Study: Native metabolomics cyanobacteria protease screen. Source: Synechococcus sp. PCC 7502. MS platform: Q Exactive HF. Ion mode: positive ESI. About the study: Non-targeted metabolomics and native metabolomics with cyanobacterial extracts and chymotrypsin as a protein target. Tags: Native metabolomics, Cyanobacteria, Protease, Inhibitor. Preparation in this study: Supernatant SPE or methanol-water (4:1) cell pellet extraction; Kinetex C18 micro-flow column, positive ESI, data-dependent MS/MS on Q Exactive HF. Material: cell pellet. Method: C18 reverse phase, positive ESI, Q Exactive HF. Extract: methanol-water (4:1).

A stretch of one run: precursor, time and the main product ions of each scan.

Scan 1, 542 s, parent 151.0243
# mass | rel. int.
151.0244 | 1000
109.0649 | 464
128.0192 | 448
107.0853 | 388
95.0855 | 348
105.0703 | 319
146.0291 | 311
123.0807 | 306
109.1017 | 281
67.0549 | 245

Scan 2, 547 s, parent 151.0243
# mass | rel. int.
151.0245 | 1000
109.0655 | 409
107.0858 | 378
81.0704 | 339
109.1010 | 319
95.0860 | 316
90.9942 | 250
93.0696 | 238
136.9763 | 223

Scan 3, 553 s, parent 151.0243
# mass | rel. int.
151.0242 | 1000
95.0859 | 662
81.0702 | 523
128.0197 | 509
105.0701 | 396
109.0650 | 385
123.0805 | 359
109.1018 | 278
67.0549 | 271

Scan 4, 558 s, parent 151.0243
# mass | rel. int.
151.0243 | 1000
95.0857 | 658
109.0654 | 347
109.1024 | 342
107.0862 | 306
128.0197 | 285
95.0498 | 254
81.0705 | 241
120.8534 | 231
140.9823 | 229

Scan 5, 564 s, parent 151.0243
# mass | rel. int.
151.0233 | 1000
95.0859 | 435
128.0193 | 379
107.0858 | 363
105.0702 | 348
109.0655 | 339
81.0705 | 290
93.0701 | 276
123.0811 | 253
111.8762 | 251

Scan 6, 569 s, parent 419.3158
# mass | rel. int.
71.0862 | 1000
149.0234 | 916
85.1017 | 538
57.0705 | 500

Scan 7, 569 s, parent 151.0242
# mass | rel. int.
151.0245 | 1000
109.0647 | 521
123.0806 | 504
109.1018 | 497
95.0855 | 494
105.0701 | 439
81.0704 | 391
95.0496 | 309
93.0697 | 291

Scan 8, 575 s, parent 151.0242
# mass | rel. int.
151.0246 | 1000
95.0858 | 412
128.0192 | 321
109.0647 | 297
105.0701 | 269
81.0702 | 249
133.1008 | 247
109.1013 | 210
123.1172 | 207
67.0552 | 189

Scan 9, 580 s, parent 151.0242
# mass | rel. int.
151.0245 | 1000
128.0196 | 435
95.0861 | 388
123.0811 | 367
109.1015 | 297
81.0705 | 282
109.0655 | 250
95.0498 | 243
102.9104 | 204
108.8539 | 173

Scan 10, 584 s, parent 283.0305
# mass | rel. int.
268.9781 | 1000
266.9974 | 189
113.1071 | 37
151.1143 | 35
117.8465 | 33

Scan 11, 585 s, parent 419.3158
# mass | rel. int.
71.0861 | 1000
149.0234 | 809
57.0705 | 460
85.1017 | 438

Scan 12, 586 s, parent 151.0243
# mass | rel. int.
151.0244 | 1000
95.0864 | 720
128.0189 | 714
81.0703 | 615
123.0808 | 574
100.0251 | 483
109.1017 | 407
78.9295 | 355
105.0704 | 353
67.0547 | 345

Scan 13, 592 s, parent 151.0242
# mass | rel. int.
151.0243 | 1000
95.0858 | 569
109.0654 | 476
128.0199 | 464
81.0703 | 420
123.0806 | 382
105.0700 | 379
95.0493 | 371
123.1162 | 333
100.0245 | 331

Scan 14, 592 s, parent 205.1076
# mass | rel. int.
171.0139 | 1000
155.0190 | 246
197.0659 | 217
153.0036 | 203
137.0087 | 46
179.0557 | 37
181.0717 | 22

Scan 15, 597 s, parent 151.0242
# mass | rel. int.
151.0239 | 1000
128.0195 | 521
123.0801 | 515
81.0702 | 502
105.0701 | 398
109.0650 | 317
75.0270 | 313

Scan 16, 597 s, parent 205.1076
# mass | rel. int.
171.0139 | 1000
155.0191 | 255
153.0034 | 204
197.0659 | 195
137.0083 | 64
181.0712 | 26
167.0563 | 21
179.0556 | 21

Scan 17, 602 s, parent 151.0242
# mass | rel. int.
151.0243 | 1000
105.0696 | 382
81.0706 | 370
109.0648 | 365
123.0807 | 321
109.1017 | 305
107.0859 | 299
95.0861 | 297
128.0192 | 272
95.0498 | 245

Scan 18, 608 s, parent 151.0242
# mass | rel. int.
151.0246 | 1000
81.0705 | 607
128.0193 | 604
95.0860 | 479
105.0702 | 471
109.0658 | 369
109.1014 | 336
67.0549 | 326

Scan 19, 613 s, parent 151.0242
# mass | rel. int.
151.0244 | 1000
128.0199 | 566
95.0858 | 445
109.0651 | 365
123.0808 | 343
67.0548 | 313
144.8624 | 267

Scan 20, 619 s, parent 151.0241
# mass | rel. int.
151.0246 | 1000
105.0701 | 549
95.0860 | 526
109.0652 | 460
123.0812 | 440
81.0705 | 435
109.1013 | 365
118.0348 | 276
67.0550 | 271

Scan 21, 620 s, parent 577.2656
# mass | rel. int.
351.2504 | 1000
216.9103 | 229
216.9362 | 135
249.0026 | 129
303.3295 | 103
115.0367 | 68
230.9928 | 68
126.9734 | 60
341.0499 | 58
205.8679 | 54

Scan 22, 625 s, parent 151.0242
# mass | rel. int.
151.0244 | 1000
123.0810 | 517
128.0197 | 506
95.0859 | 426
109.0648 | 384
105.0705 | 336
81.0703 | 333
100.0253 | 323
83.8720 | 255
67.0549 | 254

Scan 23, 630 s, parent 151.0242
# mass | rel. int.
151.0242 | 1000
95.0857 | 415
100.0250 | 328
109.0651 | 319
81.0700 | 278
107.0863 | 248
105.0700 | 232
128.0190 | 218
109.1018 | 206
107.0493 | 187

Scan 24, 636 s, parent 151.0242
# mass | rel. int.
151.0236 | 1000
95.0859 | 456
81.0702 | 455
123.0804 | 382
109.0649 | 356
105.0701 | 319
100.0242 | 254
67.0551 | 246
128.0199 | 232
149.1416 | 224

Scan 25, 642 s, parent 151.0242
# mass | rel. int.
151.0241 | 1000
95.0858 | 591
128.0191 | 567
109.1016 | 430
95.0496 | 389
123.0811 | 377
81.0704 | 374
146.0303 | 281
93.0700 | 246

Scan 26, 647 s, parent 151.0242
# mass | rel. int.
151.0242 | 1000
95.0858 | 827
109.1013 | 577
81.0703 | 573
128.0190 | 514
109.0653 | 421
67.0547 | 360
105.0701 | 348
107.0858 | 329
100.0246 | 281

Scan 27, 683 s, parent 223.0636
# mass | rel. int.
145.0647 | 1000
223.0626 | 306
205.1019 | 214
117.0702 | 203
105.0340 | 173
91.0578 | 131
207.0324 | 116
73.0474 | 109
209.0117 | 105
220.7666 | 90

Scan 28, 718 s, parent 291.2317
# mass | rel. int.
93.0704 | 1000
135.1170 | 785
121.1014 | 737
81.0704 | 567
149.1326 | 540
107.0858 | 537
291.2308 | 524
79.0548 | 476
95.0861 | 446
119.0859 | 387

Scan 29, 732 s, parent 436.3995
# mass | rel. int.
74.0970 | 1000
57.0706 | 106
303.3309 | 30
345.7154 | 26

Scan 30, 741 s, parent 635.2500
# mass | rel. int.
635.2502 | 1000
620.2277 | 373
591.2255 | 227
575.2256 | 209
531.2005 | 137
303.3184 | 112
473.1955 | 100
533.2166 | 92
560.2076 | 81
557.2149 | 81

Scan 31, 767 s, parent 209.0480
# mass | rel. int.
209.0477 | 1000
95.0860 | 503
81.0704 | 499
83.0858 | 438
69.0705 | 420
121.1023 | 338
82.9363 | 267
97.0651 | 255
203.9348 | 245

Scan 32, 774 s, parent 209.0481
# mass | rel. int.
209.0485 | 1000
194.1097 | 355
194.9970 | 294
54.0225 | 244

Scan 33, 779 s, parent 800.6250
# mass | rel. int.
74.0970 | 1000
216.7717 | 281
57.0706 | 223
303.3318 | 79
313.2733 | 73
81.0704 | 43

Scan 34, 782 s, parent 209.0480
# mass | rel. int.
209.0484 | 1000
81.0701 | 897
57.0706 | 517
179.0848 | 386
69.0701 | 367
194.1093 | 367
100.0243 | 363
107.0861 | 345
95.0856 | 304

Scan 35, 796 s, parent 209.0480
# mass | rel. int.
209.0482 | 1000
207.0329 | 498
114.8388 | 350
164.8112 | 312
185.2064 | 280
70.0031 | 263

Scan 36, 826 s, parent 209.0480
# mass | rel. int.
209.0477 | 1000
194.1093 | 389
207.0338 | 350

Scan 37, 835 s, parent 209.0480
# mass | rel. int.
209.0475 | 1000
204.1750 | 266
173.7871 | 266

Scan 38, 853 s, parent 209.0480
# mass | rel. int.
209.0479 | 1000
180.1794 | 542
168.0891 | 494
207.0322 | 482
121.1019 | 433

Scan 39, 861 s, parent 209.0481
# mass | rel. int.
209.0478 | 1000
207.0332 | 541

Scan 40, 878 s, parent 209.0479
# mass | rel. int.
209.0469 | 1000
170.1693 | 386
193.9785 | 343
97.0647 | 326
175.9099 | 308

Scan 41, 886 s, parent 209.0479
# mass | rel. int.
209.0482 | 1000
204.0418 | 368
98.0237 | 325

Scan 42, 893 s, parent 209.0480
# mass | rel. int.
209.0477 | 1000
167.0545 | 274
193.1051 | 203
64.9846 | 202
54.0567 | 198

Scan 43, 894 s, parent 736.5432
# mass | rel. int.
74.0970 | 1000
57.0707 | 149
495.2615 | 117
439.2044 | 68
551.3322 | 62
109.0233 | 49
607.3866 | 47
383.1407 | 44
278.2547 | 41
95.0866 | 39

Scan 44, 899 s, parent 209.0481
# mass | rel. int.
209.0489 | 1000
207.0352 | 503
77.2157 | 304

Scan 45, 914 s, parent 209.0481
# mass | rel. int.
209.0482 | 1000
207.0346 | 454

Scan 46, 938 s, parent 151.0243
# mass | rel. int.
151.0252 | 1000
128.0198 | 820
109.0655 | 637
95.0862 | 605
100.0247 | 582
75.0444 | 461
72.0593 | 388
81.0705 | 359
84.9035 | 356
72.0150 | 355

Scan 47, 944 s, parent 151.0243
# mass | rel. int.
151.0246 | 1000
128.0191 | 814
95.0862 | 659
100.0241 | 474
109.9031 | 434
117.9666 | 375
116.9663 | 366
123.0803 | 338
105.0696 | 326
67.0550 | 309

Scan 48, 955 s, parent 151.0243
# mass | rel. int.
151.0241 | 1000
117.9665 | 541
105.0033 | 288
109.1012 | 249
81.0707 | 248
140.9820 | 243
81.9456 | 243
109.0657 | 236
128.0197 | 232
122.1156 | 207

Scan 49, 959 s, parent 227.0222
# mass | rel. int.
227.0217 | 1000
210.9908 | 290
86.0968 | 241
83.0862 | 107

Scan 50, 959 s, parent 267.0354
# mass | rel. int.
91.0579 | 1000
73.0475 | 823
229.0015 | 375
267.0351 | 334
247.0105 | 158
252.9828 | 135
265.0207 | 134
175.9020 | 107

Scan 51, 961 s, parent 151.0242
# mass | rel. int.
151.0245 | 1000
131.9535 | 540
95.0860 | 370
109.0654 | 343
91.0579 | 269
81.0706 | 254
105.0702 | 217
123.0804 | 206
75.0443 | 190
133.1018 | 172

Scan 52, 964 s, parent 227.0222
# mass | rel. int.
223.7473 | 1000
72.5053 | 557
59.4102 | 555
138.5294 | 542

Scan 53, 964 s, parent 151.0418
# mass | rel. int.
95.0858 | 1000
131.9531 | 891
151.0404 | 843
123.0806 | 737
109.0651 | 679
67.0551 | 667
75.0441 | 522
105.0698 | 504
81.0699 | 501
105.9281 | 425

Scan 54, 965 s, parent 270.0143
# mass | rel. int.
267.9986 | 1000
99.0990 | 559
216.1472 | 549
69.0564 | 521
152.9337 | 494

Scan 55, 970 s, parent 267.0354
# mass | rel. int.
73.0474 | 1000
91.0579 | 960
229.0017 | 379
252.9834 | 299
265.0202 | 236
267.0351 | 217
227.0218 | 134
217.9878 | 100
251.0044 | 83
225.0428 | 65

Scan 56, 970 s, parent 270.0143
# mass | rel. int.
91.0577 | 1000
73.0470 | 893
191.0980 | 741

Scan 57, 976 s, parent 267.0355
# mass | rel. int.
73.0474 | 1000
91.0579 | 968
229.0016 | 394
252.9833 | 253
267.0351 | 191
265.0200 | 186
227.0226 | 110
217.9875 | 97
225.0429 | 72
240.9463 | 72

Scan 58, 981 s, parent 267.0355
# mass | rel. int.
73.0474 | 1000
91.0579 | 986
229.0015 | 372
252.9836 | 249
265.0200 | 221
267.0352 | 170
227.0231 | 130
251.0042 | 91
225.0440 | 69
211.0270 | 68

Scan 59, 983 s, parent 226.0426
# mass | rel. int.
226.0428 | 1000
174.1324 | 59
50.9902 | 55
54.0643 | 48

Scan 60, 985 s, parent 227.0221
# mass | rel. int.
224.5692 | 1000
174.3561 | 824
80.7191 | 771
134.2434 | 765
106.4818 | 727
72.1309 | 703
